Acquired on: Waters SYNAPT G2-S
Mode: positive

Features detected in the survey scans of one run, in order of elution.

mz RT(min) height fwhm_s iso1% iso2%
686.557 13.58 4.0e2 16 62 -
405.376 13.58 3.6e2 8 - -
956.735 13.58 3.3e2 7 - -
663.486 13.58 3.2e2 2 - -
957.685 13.58 2.7e2 6 - -
264.291 13.58 2.4e2 6 - -
606.622 13.58 2.3e2 8 - -
813.598 13.58 4.9e2 5 - -
417.354 13.58 4.3e2 5 - -
801.583 13.58 3.8e2 11 - -
617.523 13.58 3.7e2 16 - -
282.304 13.58 3.3e2 5 - -
599.506 13.58 3.2e2 4 - -
494.413 13.58 2.7e2 2 - -
371.346 13.58 2.7e2 3 - -
507.417 13.58 2.6e2 2 - -
469.407 13.58 2.5e2 3 - -
914.731 13.58 2.4e2 3 - -
799.621 13.58 2.3e2 3 - -
497.407 13.58 2.2e2 3 - -
959.686 13.59 4.6e2 1 - -
482.424 13.59 4.1e2 2 - -
170.152 13.59 4.1e2 6 - -
930.751 13.59 3.9e2 1 - -
644.510 13.59 3.4e2 5 - -
400.347 13.59 3.0e2 5 - -
616.511 13.59 2.8e2 1 - -
684.576 13.59 2.6e2 2 - -
140.025 13.59 2.6e2 5 - -
769.593 13.59 2.5e2 6 60 -
817.590 13.59 2.4e2 2 - -
393.321 13.59 5.3e2 3 - -
268.288 13.59 4.8e2 5 - -
787.579 13.59 3.4e2 4 - -
494.407 13.59 3.3e2 3 - -
239.173 13.59 3.0e2 3 - -
586.603 13.59 2.7e2 2 - -
784.655 13.59 2.3e2 3 - -
510.453 13.59 3.8e2 3 - -
451.380 13.59 3.3e2 9 - -
313.199 13.59 3.3e2 5 - -
966.701 13.59 2.8e2 3 - -
803.563 13.59 2.3e2 4 - -
791.566 13.60 5.1e2 7 - -
784.668 13.61 4.9e2 2 - -
737.943 13.61 4.4e2 9 - -
935.727 13.61 3.7e2 6 - -
907.693 13.61 3.3e2 2 - -
788.606 13.61 3.3e2 3 - -
881.668 13.61 3.2e2 2 - -
594.352 13.61 3.0e2 8 - -
981.702 13.61 2.7e2 3 - -
183.217 13.61 2.7e2 4 - -
747.564 13.61 2.4e2 1 - -
926.693 13.61 3.9e2 1 - -
815.598 13.61 3.4e2 3 - -
925.711 13.61 3.2e2 2 - -
731.936 13.61 3.0e2 2 - -
617.521 13.61 2.9e2 2 - -
601.529 13.61 2.7e2 3 - -
325.237 13.61 2.5e2 5 - -
144.089 13.61 2.4e2 4 - -
804.593 13.61 2.3e2 2 - -
491.386 13.61 2.2e2 2 - -
251.072 13.61 2.2e2 2 - -
812.543 13.62 4.3e2 2 - -
118.064 13.62 4.3e2 6 - -
790.594 13.62 3.8e2 3 - -
627.542 13.62 3.1e2 1 - -
975.685 13.62 2.9e2 2 - -
527.448 13.62 2.8e2 8 - -
383.329 13.62 2.8e2 4 - -
818.590 13.62 2.6e2 5 - -
823.651 13.62 2.5e2 4 - -
913.692 13.62 2.4e2 6 - -
702.541 13.63 5.2e2 14 - -
767.646 13.63 4.3e2 3 - -
991.709 13.63 3.2e2 4 - -
657.587 13.63 3.0e2 4 - -
761.575 13.63 2.7e2 3 - -
338.363 13.63 5.1e2 6 - -
523.615 13.63 4.9e2 6 - -
355.300 13.63 3.0e2 3 - -
967.691 13.63 2.3e2 3 - -
833.560 13.63 4.3e2 2 - -
277.236 13.63 3.3e2 3 - -
429.337 13.63 3.3e2 10 - -
701.533 13.63 3.0e2 4 - -
584.485 13.63 2.9e2 11 - -
343.252 13.63 2.8e2 7 - -
661.473 13.63 2.5e2 6 - -
759.569 13.63 2.4e2 4 - -
815.586 13.63 2.4e2 3 - -
195.147 13.64 5.0e2 7 - -
730.572 13.64 3.1e2 12 - -
819.636 13.64 2.8e2 7 - -
744.448 13.64 2.6e2 3 - -
455.362 13.64 2.3e2 3 - -
642.521 13.64 2.3e2 6 - -
925.675 13.64 5.0e2 6 44 -
319.307 13.64 5.0e2 5 - -
788.582 13.64 3.9e2 3 - -
921.670 13.64 3.3e2 3 - -
762.429 13.64 3.1e2 7 - -
604.554 13.64 3.0e2 3 - -
282.302 13.64 2.7e2 4 - -
968.702 13.64 2.4e2 4 - -
467.393 13.67 5.4e2 4 42 -
886.715 13.67 4.2e2 5 - -
403.339 13.67 4.1e2 4 - -
799.608 13.67 2.8e2 4 - -
124.987 13.67 2.6e2 3 - -
827.582 13.67 2.4e2 3 - -
311.277 13.67 5.5e2 6 - -
945.710 13.67 4.8e2 15 - -
939.681 13.67 4.4e2 4 - -
368.445 13.67 4.3e2 3 - -
951.721 13.67 4.3e2 7 - -
751.232 13.67 4.0e2 6 - -
497.412 13.67 2.8e2 4 - -
640.596 13.67 2.6e2 9 - -
859.581 13.67 2.5e2 3 - -
762.594 13.67 2.3e2 4 - -
631.569 13.67 4.7e2 3 - -
928.687 13.67 4.4e2 5 - -
817.581 13.67 3.8e2 5 - -
838.626 13.67 3.2e2 3 - -
186.100 13.67 2.5e2 8 - -
887.564 13.67 2.4e2 3 - -
899.690 13.68 3.7e2 7 - -
599.510 13.68 3.6e2 1 - -
421.371 13.68 3.5e2 3 - -
773.586 13.68 2.5e2 1 - -
743.941 13.68 5.4e2 8 - -
313.199 13.68 4.7e2 8 - -
601.531 13.68 4.4e2 9 - -
799.565 13.68 4.4e2 6 - -
768.662 13.68 4.3e2 4 - -
812.546 13.68 3.6e2 3 - -
617.518 13.68 3.5e2 2 - -
802.590 13.68 3.5e2 2 - -
790.583 13.68 3.1e2 2 - -
808.656 13.68 3.0e2 4 - -
496.435 13.68 2.8e2 6 - -
946.704 13.68 2.7e2 2 - -
776.570 13.68 2.2e2 2 - -
913.729 13.69 5.3e2 4 - -
443.353 13.69 4.4e2 6 - -
943.724 13.69 4.3e2 5 - -
967.710 13.69 3.7e2 11 - -
930.706 13.69 2.9e2 2 - -
841.617 13.69 2.6e2 4 - -
924.685 13.69 2.5e2 8 - -
960.732 13.69 2.4e2 3 - -
629.557 13.69 2.3e2 10 - -
827.600 13.69 2.2e2 3 - -
885.720 13.69 3.3e2 2 - -
343.317 13.69 3.3e2 4 - -
887.725 13.69 3.0e2 15 - -
438.396 13.69 2.9e2 5 - -
591.518 13.69 2.9e2 4 - -
631.501 13.69 2.5e2 11 - -
451.381 13.69 2.3e2 2 - -
818.621 13.69 2.3e2 1 - -
947.789 13.69 3.8e2 4 - -
505.369 13.69 3.8e2 3 - -
812.533 13.69 3.7e2 3 - -
686.563 13.69 3.7e2 2 - -
399.328 13.69 3.4e2 4 - -
957.675 13.69 3.1e2 7 - -
816.611 13.69 2.6e2 2 - -
551.516 13.70 4.9e2 6 - -
746.563 13.70 4.3e2 8 - -
991.706 13.70 3.8e2 1 - -
89.081 13.70 3.0e2 8 - -
946.783 13.70 2.8e2 7 - -
933.705 13.70 2.5e2 7 - -
1145.781 13.70 2.5e2 1 - -
731.579 13.70 2.4e2 5 - -
731.447 13.70 4.5e2 2 - -
744.446 13.70 4.5e2 4 - -
953.724 13.70 4.4e2 4 - -
914.742 13.70 3.6e2 9 - -
923.676 13.70 3.4e2 1 - -
944.690 13.70 3.4e2 2 - -
341.326 13.70 3.0e2 8 - -
965.688 13.70 2.5e2 6 - -
942.701 13.70 5.5e2 3 - -
595.326 13.70 5.1e2 5 - -
537.351 13.70 4.8e2 6 - -
884.696 13.70 4.0e2 17 - -
126.078 13.70 3.8e2 3 - -
928.730 13.70 3.7e2 2 - -
761.930 13.70 3.7e2 4 - -
938.743 13.70 3.6e2 6 - -
144.088 13.70 2.8e2 3 - -
844.612 13.70 2.5e2 6 - -
140.025 13.70 2.4e2 3 - -
805.578 13.70 2.4e2 3 - -
605.488 13.71 5.0e2 3 - -
171.173 13.71 4.6e2 3 - -
333.356 13.71 3.9e2 5 - -
956.751 13.71 3.7e2 2 59 -
907.680 13.71 2.4e2 2 - -
815.595 13.71 2.3e2 2 - -
599.515 13.72 4.1e2 2 - -
769.596 13.72 3.6e2 5 - -
964.708 13.72 2.4e2 2 - -
822.635 13.72 3.9e2 8 - -
183.219 13.72 3.4e2 3 - -
936.728 13.72 3.1e2 6 - -
139.146 13.72 2.9e2 9 - -
899.665 13.72 2.7e2 5 - -
955.750 13.72 2.7e2 4 - -
989.680 13.72 2.4e2 2 - -
523.487 13.72 2.4e2 3 - -
839.622 13.72 2.2e2 3 - -
812.541 13.73 4.8e2 3 - -
843.597 13.73 4.4e2 3 - -
927.686 13.73 4.1e2 4 - -
945.780 13.73 4.0e2 7 - -
957.691 13.73 3.2e2 6 - -
819.585 13.73 2.4e2 1 - -
538.348 13.73 2.4e2 2 - -
797.623 13.74 5.0e2 8 - -
813.595 13.74 4.9e2 3 - -
923.691 13.74 4.9e2 3 - -
787.589 13.74 4.5e2 6 - -
327.256 13.74 3.7e2 11 - -
955.675 13.74 3.6e2 4 - -
975.722 13.74 2.9e2 4 - -
491.390 13.74 2.8e2 7 - -
810.678 13.74 2.8e2 2 - -
944.696 13.74 4.4e2 4 - -
663.466 13.74 3.3e2 9 - -
187.169 13.74 2.5e2 4 - -
851.708 13.74 2.3e2 3 - -
959.695 13.74 4.8e2 2 - -
702.536 13.74 4.3e2 2 - -
282.302 13.74 3.4e2 2 - -
871.730 13.74 2.8e2 4 - -
616.512 13.74 2.8e2 3 - -
953.714 13.74 2.7e2 3 - -
942.697 13.74 2.7e2 2 - -
855.594 13.74 2.3e2 3 - -
783.576 13.75 4.4e2 2 - -
924.690 13.75 3.2e2 3 - -
785.585 13.75 2.9e2 1 - -
937.745 13.75 2.6e2 5 - -
1158.786 13.75 3.7e2 2 - -
946.716 13.75 3.6e2 2 - -
762.419 13.75 3.5e2 4 - -
881.677 13.75 3.5e2 8 - -
167.177 13.75 3.4e2 1 - -
750.930 13.75 3.2e2 5 111 -
950.698 13.75 2.4e2 4 - -
256.287 13.75 5.3e2 4 - -
617.522 13.75 3.9e2 7 - -
329.275 13.75 3.8e2 5 - -
329.338 13.75 3.8e2 22 - -
959.714 13.75 3.8e2 3 - -
591.510 13.75 3.5e2 2 - -
268.289 13.75 3.5e2 2 - -
264.293 13.75 2.9e2 2 - -
947.781 13.75 2.6e2 3 - -
791.595 13.75 2.5e2 2 - -
969.722 13.76 4.0e2 6 - -
951.713 13.76 3.6e2 8 - -
732.443 13.76 3.0e2 2 - -
840.631 13.76 2.8e2 4 - -
1145.782 13.76 2.6e2 2 - -
789.573 13.76 2.6e2 4 - -
304.322 13.76 2.6e2 3 - -
523.615 13.76 4.6e2 5 - -
482.418 13.76 4.5e2 3 - -
949.712 13.76 3.3e2 4 - -
795.608 13.76 3.2e2 5 - -
657.591 13.76 3.1e2 7 - -
770.413 13.76 2.5e2 2 - -
417.355 13.76 2.4e2 3 - -
819.644 13.76 2.3e2 4 - -
297.264 13.77 3.7e2 4 - -
938.750 13.77 3.3e2 3 - -
799.609 13.77 3.1e2 2 - -
897.671 13.77 2.5e2 1 - -
945.691 13.77 2.2e2 3 - -
365.294 13.78 4.7e2 2 - -
817.584 13.78 4.0e2 2 - -
118.064 13.78 3.9e2 3 - -
885.720 13.78 3.3e2 2 - -
239.173 13.78 3.2e2 2 - -
419.334 13.78 2.9e2 7 - -
737.940 13.78 2.7e2 2 - -
644.508 13.78 2.7e2 3 - -
798.639 13.78 2.5e2 3 - -
827.593 13.78 2.4e2 5 - -
167.057 13.78 2.3e2 4 - -
368.447 13.78 4.1e2 5 - -
399.347 13.78 3.8e2 1 - -
527.402 13.78 3.6e2 6 - -
744.449 13.78 3.2e2 3 - -
702.547 13.78 3.0e2 1 - -
366.162 13.78 2.7e2 2 - -
124.987 13.78 2.6e2 4 - -
799.641 13.78 2.6e2 3 - -
940.675 13.78 2.3e2 3 - -
589.492 13.78 5.2e2 5 - -
620.606 13.78 4.8e2 17 - -
703.545 13.78 4.5e2 3 - -
600.476 13.78 3.9e2 3 - -
956.717 13.78 2.8e2 3 - -
399.328 13.78 2.7e2 3 - -
945.786 13.78 2.6e2 2 - -
791.562 13.79 4.8e2 3 - -
799.568 13.79 4.0e2 3 - -
941.708 13.79 3.2e2 3 - -
186.099 13.79 3.1e2 1 - -
701.538 13.79 3.0e2 2 - -
787.574 13.79 3.0e2 2 - -
495.400 13.79 2.3e2 4 - -
784.663 13.79 5.3e2 3 - -
702.537 13.79 5.2e2 3 - -
730.567 13.79 4.0e2 3 - -
431.410 13.79 3.9e2 3 - -
914.742 13.79 3.5e2 4 - -
619.633 13.79 3.3e2 3 - -
1009.706 13.79 2.9e2 2 - -
197.068 13.79 2.5e2 3 - -
629.483 13.79 2.3e2 3 - -
441.342 13.79 2.2e2 2 - -
1132.767 13.80 5.5e2 5 47 -
946.779 13.80 4.0e2 4 - -
768.663 13.80 4.0e2 4 - -
815.603 13.80 3.5e2 3 - -
325.236 13.80 2.9e2 3 - -
748.426 13.80 2.7e2 4 - -
926.705 13.80 5.1e2 4 - -
985.717 13.80 3.3e2 1 - -
737.950 13.80 3.2e2 1 109 -
984.714 13.80 3.1e2 2 - -
1158.787 13.80 2.8e2 1 - -
989.693 13.80 2.4e2 1 - -
843.582 13.80 2.4e2 2 - -
966.693 13.80 2.3e2 2 - -
372.367 13.80 2.2e2 2 - -
605.483 13.80 4.2e2 4 - -
746.566 13.80 3.8e2 9 - -
556.459 13.80 2.9e2 2 - -
971.674 13.80 2.2e2 2 - -
329.270 13.81 4.9e2 10 - -
571.475 13.81 4.1e2 4 - -
599.510 13.81 3.8e2 6 - -
809.590 13.81 3.7e2 5 - -
939.673 13.81 3.6e2 5 - -
612.616 13.81 2.7e2 3 - -
745.597 13.81 2.3e2 3 - -
204.110 13.81 5.2e2 11 - -
790.573 13.81 4.6e2 1 48 -
455.360 13.81 3.7e2 3 - -
845.612 13.81 2.7e2 2 - -
954.732 13.81 4.1e2 3 - -
663.465 13.81 3.6e2 2 - -
961.764 13.81 3.1e2 2 - -
126.078 13.81 2.9e2 3 - -
595.328 13.81 2.5e2 4 - -
823.648 13.82 4.2e2 10 - -
703.556 13.82 4.2e2 3 - -
343.317 13.82 4.1e2 3 - -
829.581 13.82 3.5e2 2 - -
350.276 13.82 3.2e2 7 - -
282.303 13.82 3.0e2 3 - -
468.407 13.82 2.6e2 3 - -
745.447 13.82 2.6e2 2 - -
853.627 13.82 2.4e2 3 - -
368.445 13.82 2.3e2 3 - -
633.515 13.82 2.3e2 2 - -
930.713 13.82 4.9e2 3 - -
937.735 13.82 4.8e2 8 70 -
925.672 13.82 4.4e2 4 - -
946.715 13.82 4.0e2 4 - -
801.582 13.82 4.0e2 13 - -
512.431 13.82 3.9e2 4 - -
973.699 13.82 3.6e2 7 - -
941.676 13.82 3.6e2 5 - -
604.545 13.82 3.4e2 3 - -
815.599 13.82 3.3e2 2 - -
799.552 13.82 3.1e2 1 - -
897.658 13.82 3.1e2 2 - -
640.594 13.82 2.7e2 8 - -
930.746 13.83 3.9e2 1 - -
914.751 13.83 3.7e2 1 - -
519.419 13.83 3.6e2 7 - -
781.673 13.83 2.9e2 12 - -
762.922 13.83 2.9e2 3 - -
790.586 13.83 2.3e2 2 - -
575.518 13.83 5.5e2 3 - -
393.320 13.83 5.2e2 3 - -
620.610 13.83 4.9e2 2 - -
931.738 13.83 4.6e2 5 - -
969.726 13.83 3.5e2 4 74 -
